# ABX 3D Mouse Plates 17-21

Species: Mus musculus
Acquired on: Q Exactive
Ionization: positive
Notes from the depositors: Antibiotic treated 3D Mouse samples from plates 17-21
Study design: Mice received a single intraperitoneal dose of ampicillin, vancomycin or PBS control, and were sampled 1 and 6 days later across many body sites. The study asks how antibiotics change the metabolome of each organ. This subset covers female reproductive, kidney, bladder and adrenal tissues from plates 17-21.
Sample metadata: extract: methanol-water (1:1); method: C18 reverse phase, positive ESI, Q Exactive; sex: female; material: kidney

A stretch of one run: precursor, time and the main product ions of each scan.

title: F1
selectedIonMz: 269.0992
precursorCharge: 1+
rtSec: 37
peaks:
  58.993: 5
  70.066: 6
  136.062: 13
  147.058: 9
  212.750: 6
  237.072: 8
  246.926: 6
  250.881: 11
  252.209: 6
  269.099: 100

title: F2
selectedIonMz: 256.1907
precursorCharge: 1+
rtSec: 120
peaks:
  140.068: 32
  181.987: 5
  194.154: 100
  195.158: 5
  196.169: 17
  237.907: 4
  256.190: 57

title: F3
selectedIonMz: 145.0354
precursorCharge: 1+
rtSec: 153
peaks:
  84.960: 17
  97.008: 7
  117.070: 5
  121.966: 15
  122.019: 100
  126.955: 4

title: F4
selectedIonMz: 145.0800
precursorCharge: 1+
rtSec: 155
peaks:
  84.960: 8
  97.007: 8
  104.009: 4
  117.070: 6
  121.966: 17
  122.019: 100

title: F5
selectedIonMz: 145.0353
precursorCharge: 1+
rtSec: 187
peaks:
  62.930: 6
  84.960: 14
  97.008: 8
  117.070: 10
  118.065: 5
  121.966: 28
  122.019: 100

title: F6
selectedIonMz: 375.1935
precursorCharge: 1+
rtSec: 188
peaks:
  66.017: 6
  74.962: 6
  113.060: 6
  158.061: 7
  187.087: 15
  199.087: 11
  215.083: 27
  243.078: 8
  261.086: 100

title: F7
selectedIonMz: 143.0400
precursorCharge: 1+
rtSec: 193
peaks:
  59.931: 8
  78.997: 5
  84.960: 25
  97.008: 20
  102.013: 8
  118.967: 37
  119.968: 6
  120.024: 100
  120.965: 13
  128.062: 6

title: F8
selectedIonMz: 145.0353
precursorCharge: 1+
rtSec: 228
peaks:
  62.929: 8
  84.960: 12
  97.008: 9
  103.955: 5
  117.070: 8
  120.965: 5
  121.966: 44
  122.019: 100

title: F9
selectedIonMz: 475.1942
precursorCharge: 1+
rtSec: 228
peaks:
  132.012: 29
  148.043: 14
  231.190: 6
  315.946: 7
  431.867: 7
  475.194: 100

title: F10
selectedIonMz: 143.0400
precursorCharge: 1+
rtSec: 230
peaks:
  59.931: 12
  78.997: 7
  84.960: 30
  97.008: 19
  102.013: 10
  118.967: 56
  119.968: 9
  120.024: 100
  120.965: 23
  128.062: 11

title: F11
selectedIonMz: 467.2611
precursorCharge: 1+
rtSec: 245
peaks:
  130.111: 6
  219.057: 7
  357.350: 6
  395.045: 6
  467.263: 100

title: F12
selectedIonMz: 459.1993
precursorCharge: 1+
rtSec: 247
peaks:
  55.935: 3
  267.068: 11
  285.078: 12
  349.147: 5
  459.198: 100

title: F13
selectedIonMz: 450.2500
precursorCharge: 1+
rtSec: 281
peaks:
  149.806: 7
  244.126: 9
  244.276: 8
  323.141: 8
  358.661: 8
  398.344: 8
  450.251: 100

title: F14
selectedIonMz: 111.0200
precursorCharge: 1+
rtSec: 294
peaks:
  69.934: 14
  70.942: 39
  70.958: 49
  77.999: 17
  87.004: 100
  88.004: 90
  88.953: 12
  88.968: 14
  89.002: 19
  97.010: 41

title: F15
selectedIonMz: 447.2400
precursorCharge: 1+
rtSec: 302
peaks:
  58.253: 2
  319.151: 28
  346.971: 3
  447.236: 100

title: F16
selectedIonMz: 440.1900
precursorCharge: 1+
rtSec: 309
peaks:
  227.039: 6
  243.031: 6
  245.047: 100
  259.063: 23
  264.158: 5
  285.129: 5
  288.064: 5
  301.069: 5
  349.147: 26
  367.157: 8

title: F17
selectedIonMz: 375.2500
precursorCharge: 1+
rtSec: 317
peaks:
  67.055: 95
  71.086: 91
  79.055: 76
  81.070: 74
  91.054: 66
  93.070: 89
  105.070: 63
  117.070: 64
  129.055: 71
  375.254: 100

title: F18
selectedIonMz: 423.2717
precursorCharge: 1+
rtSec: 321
peaks:
  62.918: 3
  78.940: 3
  162.849: 4
  384.973: 4
  393.263: 16
  423.277: 100

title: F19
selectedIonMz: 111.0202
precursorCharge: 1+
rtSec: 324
peaks:
  69.934: 8
  70.942: 22
  70.958: 27
  77.999: 18
  87.004: 100
  88.004: 98
  88.968: 9
  89.002: 18
  96.009: 10
  97.010: 39

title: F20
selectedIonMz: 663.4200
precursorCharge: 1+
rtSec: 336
peaks:
  184.074: 16
  213.080: 7
  229.075: 26
  255.091: 17
  267.091: 6
  269.107: 22
  285.102: 9
  333.173: 21
  351.185: 100
  369.195: 59

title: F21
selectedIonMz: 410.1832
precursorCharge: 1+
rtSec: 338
peaks:
  158.995: 20
  170.995: 19
  174.990: 46
  185.012: 18
  189.006: 78
  199.026: 15
  203.021: 14
  273.062: 16
  351.147: 44
  369.156: 100

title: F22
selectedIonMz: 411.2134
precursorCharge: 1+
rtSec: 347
peaks:
  88.024: 6
  110.900: 6
  120.144: 6
  145.053: 6
  158.995: 13
  184.074: 9
  187.137: 7
  191.001: 6
  384.845: 6
  411.215: 100

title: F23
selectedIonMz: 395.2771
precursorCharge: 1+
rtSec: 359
peaks:
  85.028: 10
  109.015: 1
  270.250: 2
  395.276: 100

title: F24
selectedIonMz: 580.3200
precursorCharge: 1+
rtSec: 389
peaks:
  86.096: 14
  125.000: 6
  142.026: 7
  175.060: 4
  184.073: 100
  339.289: 4
  439.304: 15

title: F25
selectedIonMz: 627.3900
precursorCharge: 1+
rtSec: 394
peaks:
  184.073: 5
  333.174: 45
  351.184: 100
  352.186: 5
  367.157: 5
  369.195: 22

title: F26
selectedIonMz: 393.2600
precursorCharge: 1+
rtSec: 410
peaks:
  170.995: 9
  174.990: 21
  189.005: 35
  351.162: 20
  352.165: 14
  353.160: 12
  369.173: 6
  370.175: 14
  371.174: 29
  393.261: 100

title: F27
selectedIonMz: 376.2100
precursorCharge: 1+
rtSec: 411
peaks:
  213.081: 4
  335.189: 72
  353.200: 100
  354.201: 6
  371.210: 7

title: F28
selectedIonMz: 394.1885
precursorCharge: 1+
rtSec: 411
peaks:
  143.000: 18
  167.036: 10
  170.995: 31
  174.990: 38
  185.011: 21
  189.006: 100
  201.042: 20
  213.042: 26
  353.163: 34
  371.173: 92

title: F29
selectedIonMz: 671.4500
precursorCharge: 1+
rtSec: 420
peaks:
  86.096: 14
  105.016: 7
  184.073: 100
  284.786: 8
  287.903: 8
  347.219: 38
  474.688: 8
  539.476: 8
  541.732: 10
  573.177: 8

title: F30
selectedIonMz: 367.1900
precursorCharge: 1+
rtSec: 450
peaks:
  116.972: 37
  116.985: 24
  158.995: 31
  173.011: 56
  174.990: 56
  177.005: 33
  185.011: 19
  189.006: 44
  303.146: 100
  321.157: 51

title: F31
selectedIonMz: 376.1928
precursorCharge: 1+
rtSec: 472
peaks:
  331.134: 7
  333.151: 19
  334.165: 8
  335.167: 100
  336.169: 12

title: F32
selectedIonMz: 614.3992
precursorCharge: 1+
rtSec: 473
peaks:
  55.935: 29
  72.937: 9
  90.948: 12
  165.972: 7
  264.268: 6
  277.088: 12
  278.095: 7
  332.144: 26
  334.159: 100
  540.570: 7

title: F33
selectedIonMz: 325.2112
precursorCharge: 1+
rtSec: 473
peaks:
  107.104: 6
  116.972: 8
  209.019: 6
  214.205: 6
  233.900: 10
  261.895: 35
  275.203: 7
  293.211: 23
  305.344: 8
  325.211: 100

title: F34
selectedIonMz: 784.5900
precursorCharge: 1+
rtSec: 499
peaks:
  86.096: 23
  139.013: 6
  144.865: 6
  146.981: 20
  184.073: 100
  222.195: 6
  256.716: 6
  462.793: 6
  594.004: 7
  647.771: 7

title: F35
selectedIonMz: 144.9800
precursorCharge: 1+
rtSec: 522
peaks:
  62.929: 20
  103.956: 12
  121.966: 100
  144.982: 4

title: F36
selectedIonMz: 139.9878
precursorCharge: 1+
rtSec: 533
peaks:
  57.935: 20
  98.961: 8
  116.972: 100
  139.988: 4

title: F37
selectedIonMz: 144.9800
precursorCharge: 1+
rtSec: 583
peaks:
  62.929: 20
  103.955: 14
  121.966: 100
  144.982: 4

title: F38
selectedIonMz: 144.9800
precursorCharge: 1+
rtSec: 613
peaks:
  62.929: 20
  103.956: 12
  121.966: 100
  144.982: 5

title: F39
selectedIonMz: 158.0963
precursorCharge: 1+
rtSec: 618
peaks:
  66.899: 4
  90.916: 4
  90.977: 19
  102.091: 6
  158.096: 100

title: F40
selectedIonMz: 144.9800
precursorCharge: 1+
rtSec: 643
peaks:
  62.929: 20
  103.955: 12
  121.966: 100
  144.982: 5

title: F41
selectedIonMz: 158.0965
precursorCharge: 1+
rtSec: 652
peaks:
  64.940: 3
  90.977: 35
  117.959: 5
  158.097: 100

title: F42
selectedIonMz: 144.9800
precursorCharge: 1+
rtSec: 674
peaks:
  62.929: 20
  103.956: 10
  121.966: 100
  144.982: 4
